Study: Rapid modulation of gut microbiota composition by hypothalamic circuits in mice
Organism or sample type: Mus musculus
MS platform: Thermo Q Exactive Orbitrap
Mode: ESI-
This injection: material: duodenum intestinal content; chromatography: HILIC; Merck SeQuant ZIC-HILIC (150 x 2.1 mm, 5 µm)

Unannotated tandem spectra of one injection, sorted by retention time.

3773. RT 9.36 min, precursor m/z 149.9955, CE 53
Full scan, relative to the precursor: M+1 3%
{69.901, 557}
{87.088, 563}
{91.991, 999}
{106.006, 631}
{115.933, 634}

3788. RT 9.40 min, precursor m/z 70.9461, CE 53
{51.046, 284}
{53.535, 308}
{56.862, 304}
{70.946, 999}

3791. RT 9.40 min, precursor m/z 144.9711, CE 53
{60.960, 431}
{61.854, 408}
{62.870, 399}
{68.699, 435}
{72.943, 693}
{91.991, 999}
{103.414, 420}
{108.709, 521}
{126.730, 473}

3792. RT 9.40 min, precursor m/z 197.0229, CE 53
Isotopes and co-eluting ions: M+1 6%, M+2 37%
{56.919, 555}
{60.917, 497}
{76.042, 538}
{80.966, 666}
{91.992, 999}
{135.177, 663}
{176.165, 629}

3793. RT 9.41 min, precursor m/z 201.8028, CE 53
{60.903, 198}
{91.991, 574}
{164.837, 999}
{166.835, 262}

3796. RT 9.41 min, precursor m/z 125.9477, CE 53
{52.029, 667}
{59.043, 698}
{91.991, 999}
{106.024, 760}

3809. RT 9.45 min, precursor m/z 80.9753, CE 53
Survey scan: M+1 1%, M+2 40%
{78.174, 999}

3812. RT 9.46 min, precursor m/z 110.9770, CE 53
{79.958, 27}
{80.966, 999}
{91.994, 47}

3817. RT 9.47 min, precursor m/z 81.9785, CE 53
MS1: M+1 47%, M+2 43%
{50.852, 887}
{54.554, 889}
{60.183, 999}
{62.470, 815}

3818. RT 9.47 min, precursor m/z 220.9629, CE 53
{63.021, 52}
{68.996, 999}
{73.041, 294}
{91.992, 78}
{93.893, 63}
{109.884, 60}
{112.987, 220}
{141.939, 58}

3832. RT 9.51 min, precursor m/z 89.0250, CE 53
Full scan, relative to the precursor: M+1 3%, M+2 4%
{50.815, 17}
{57.838, 19}
{70.301, 21}
{71.014, 54}
{87.009, 21}
{89.025, 999}

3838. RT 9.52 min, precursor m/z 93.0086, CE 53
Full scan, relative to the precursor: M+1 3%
{55.454, 401}
{65.015, 499}
{65.147, 334}
{93.010, 999}
